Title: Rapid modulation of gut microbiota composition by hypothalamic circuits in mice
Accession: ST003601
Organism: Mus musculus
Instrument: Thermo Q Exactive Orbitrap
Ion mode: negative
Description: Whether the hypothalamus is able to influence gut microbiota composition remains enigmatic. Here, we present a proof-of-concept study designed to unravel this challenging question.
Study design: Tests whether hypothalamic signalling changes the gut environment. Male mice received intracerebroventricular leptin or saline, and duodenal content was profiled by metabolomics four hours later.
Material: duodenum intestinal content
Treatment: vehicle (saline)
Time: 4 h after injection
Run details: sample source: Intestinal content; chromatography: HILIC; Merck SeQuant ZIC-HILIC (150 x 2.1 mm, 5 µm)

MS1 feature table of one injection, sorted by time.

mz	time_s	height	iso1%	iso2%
161.8769	1186	3.3e5	-	-
212.8854	1186	1.8e5	-	-
257.8193	1186	1.3e5	-	-
231.9439	1186	1.2e5	-	-
190.8595	1186	1.1e5	-	-
117.0571	1186	7.8e4	-	-
181.9482	1186	7.4e4	-	-
170.9454	1186	5.0e4	-	-
239.9046	1186	4.3e4	-	-
114.9911	1186	4.3e4	-	-
172.9866	1186	2.9e4	-	-
280.2365	1186	2.5e4	-	-
90.9809	1189	4.2e5	-	-
182.9810	1189	7.0e4	-	-
91.9910	1189	6.9e4	-	-
112.0417	1189	5.8e4	-	-
209.9496	1189	5.3e4	-	-
141.0320	1189	3.5e4	-	-
173.9665	1189	3.1e4	-	-
141.8691	1192	1.8e5	-	-
88.0411	1192	5.4e4	-	-
216.8774	1195	7.4e5	-	-
241.8993	1195	4.8e5	-	-
68.9958	1195	2.8e5	-	-
91.0222	1195	6.6e4	-	-
88.9886	1195	5.8e4	-	-
259.8159	1195	5.3e4	-	-
185.8461	1195	2.5e4	-	-
162.8953	1195	2.5e4	-	-
243.8993	1199	1.6e5	-	-
204.9252	1199	6.9e4	-	-
188.8957	1199	6.0e4	-	-
210.8679	1199	5.8e4	-	-
206.9224	1199	5.2e4	-	-
229.1561	1199	4.8e4	-	-
136.9111	1199	3.7e4	-	-
176.8443	1199	2.7e4	-	-
158.0471	1199	2.6e4	-	-
62.9854	1202	3.2e4	-	-
238.9320	1202	2.9e4	-	-
216.8850	1202	2.4e4	-	-
159.8798	1205	5.5e5	-	-
186.8985	1205	1.9e5	-	-
168.8881	1205	1.0e5	-	-
96.0100	1205	4.9e4	-	-
235.9265	1205	4.6e4	-	-
248.8873	1205	4.3e4	-	-
190.0189	1205	4.0e4	-	-
236.0053	1205	3.7e4	-	-
91.0284	1208	3.4e5	-	-
122.8956	1208	1.2e5	-	-
92.0107	1208	1.0e5	-	-
130.0634	1208	5.3e4	-	-
315.8336	1208	3.4e4	-	-
173.0828	1208	2.7e4	-	-
172.9867	1208	2.3e4	-	-
215.8809	1211	8.1e4	-	-
112.0248	1211	5.3e4	-	-
129.0570	1215	2.4e5	-	-
189.9325	1215	8.8e4	-	-
126.8823	1215	6.6e4	-	-
115.0162	1215	4.5e4	-	-
240.9026	1215	4.3e4	-	-
143.0363	1215	3.5e4	-	-
91.0275	1218	4.3e5	-	-
155.8754	1218	3.9e4	-	-
213.8840	1221	7.3e4	-	-
125.0369	1221	5.3e4	-	-
91.0976	1221	4.6e4	-	-
186.8650	1221	4.6e4	-	-
232.9149	1224	4.9e4	-	-
188.9727	1224	3.9e4	-	-
119.0556	1224	3.9e4	-	-
178.9501	1227	6.5e4	-	-
265.8509	1227	2.6e4	-	-
191.9472	1231	4.2e5	-	-
225.9271	1231	2.3e5	-	-
164.9283	1231	2.0e5	-	-
208.9369	1231	2.0e5	-	-
182.9979	1231	9.1e4	-	-
372.9019	1231	7.5e4	-	-
321.9044	1231	6.2e4	-	-
276.9239	1231	5.9e4	-	-
354.9575	1231	5.0e4	-	-
389.8925	1231	4.1e4	-	-
242.9436	1234	3.1e5	-	-
218.9829	1234	2.2e5	-	-
304.9141	1234	1.8e5	-	-
259.9335	1234	1.5e5	-	-
286.9696	1234	9.7e4	-	-
320.8868	1234	8.5e4	-	-
235.9727	1234	7.3e4	-	-
327.9215	1234	6.6e4	-	-
453.3048	1234	4.9e4	-	-
210.9324	1234	4.1e4	-	-
152.9971	1234	3.9e4	-	-
141.0319	1234	2.7e4	-	-
338.8944	1237	2.9e4	-	-
310.9312	1240	9.9e4	-	-
246.9881	1240	4.8e4	-	-
208.9540	1240	3.8e4	-	-
388.8747	1240	3.0e4	-	-
91.0143	1244	1.9e5	-	-
181.9185	1244	9.5e4	-	-
166.9254	1244	6.6e4	-	-
249.9050	1244	4.0e4	-	-
143.0724	1244	3.6e4	-	-
128.8793	1247	4.9e4	-	-
172.0990	1247	3.5e4	-	-
213.9114	1250	5.0e4	-	-
126.0210	1250	4.9e4	-	-
162.9835	1250	3.8e4	-	-
136.9111	1250	3.4e4	-	-
164.9581	1253	5.0e4	-	-
119.0363	1256	4.8e4	-	-
137.0368	1256	4.3e4	-	-
90.9809	1260	4.7e5	-	-
137.0468	1260	4.7e4	-	-
303.9600	1260	4.5e4	-	-
131.0474	1263	4.0e4	-	-
248.0780	1263	3.2e4	-	-
185.8462	1266	3.5e4	-	-
91.0149	1269	1.9e5	-	-
229.0062	1269	7.6e4	-	-
453.3045	1269	4.2e4	-	-
90.9862	1272	6.7e4	-	-
91.0234	1272	6.3e4	-	-
84.9913	1272	3.7e4	-	-
315.8336	1272	2.8e4	-	-
112.0417	1276	4.0e4	-	-
178.0519	1276	2.9e4	-	-
165.0429	1279	1.7e5	-	-
195.8117	1279	1.1e5	-	-
197.8087	1279	1.1e5	-	-
187.0986	1279	6.5e4	-	-
199.8057	1279	6.3e4	-	-
192.0675	1279	6.3e4	-	-
156.0677	1279	6.2e4	-	-
140.0367	1279	5.2e4	-	-
142.9829	1279	3.0e4	-	-
243.0096	1282	3.8e4	-	-
92.9287	1285	5.2e4	-	-
325.2386	1285	4.6e4	-	-
91.0274	1289	4.7e5	-	-
94.9726	1289	5.9e4	-	-
144.0466	1289	3.1e4	-	-
213.8839	1292	5.5e4	-	-
295.2280	1292	5.2e4	-	-
126.0210	1292	4.6e4	-	-
125.0368	1292	4.0e4	-	-
146.9732	1295	6.1e4	-	-
190.0190	1295	3.8e4	-	-
135.9222	1295	3.1e4	-	-
91.0267	1298	2.5e5	-	-
173.0941	1298	5.7e4	-	-
185.0576	1298	4.9e4	-	-
155.0473	1298	3.7e4	-	-
240.9024	1298	2.9e4	-	-
87.0094	1305	3.2e5	-	-
316.9215	1305	3.6e4	-	-
302.9421	1305	3.5e4	-	-
84.9437	1308	3.8e4	-	-
276.9240	1308	3.5e4	-	-
62.9854	1308	3.0e4	-	-
159.0674	1311	4.9e4	-	-
214.9541	1311	4.3e4	-	-
73.9708	1311	4.2e4	-	-
74.0249	1311	4.1e4	-	-
160.0627	1311	4.1e4	-	-
327.9211	1311	2.5e4	-	-
68.9958	1314	3.1e5	-	-
188.9339	1314	6.7e4	-	-
113.0258	1314	5.1e4	-	-
292.9866	1314	4.3e4	-	-
189.8708	1314	3.6e4	-	-
190.9294	1317	6.4e5	-	-
91.0145	1317	1.5e5	-	-
400.2791	1317	5.3e4	-	-
173.9665	1321	4.5e4	-	-
114.9912	1321	4.3e4	-	-
206.9223	1321	4.0e4	-	-
315.8339	1321	3.7e4	-	-
159.9875	1321	3.0e4	-	-
91.0278	1324	4.1e5	-	-
207.8376	1324	3.2e4	-	-
186.8651	1324	2.9e4	-	-
92.9755	1327	1.4e5	-	-
248.9605	1327	9.3e4	-	-
124.0416	1327	6.9e4	-	-
91.9909	1327	6.3e4	-	-
187.8530	1327	6.2e4	-	-
132.0680	1327	5.4e4	-	-
84.9912	1327	5.3e4	-	-
248.0778	1327	4.8e4	-	-
163.9300	1327	3.7e4	-	-
213.9174	1327	3.4e4	-	-
182.8975	1334	3.6e4	-	-
62.9854	1334	3.5e4	-	-
199.8058	1337	7.7e4	-	-
170.8851	1337	5.3e4	-	-
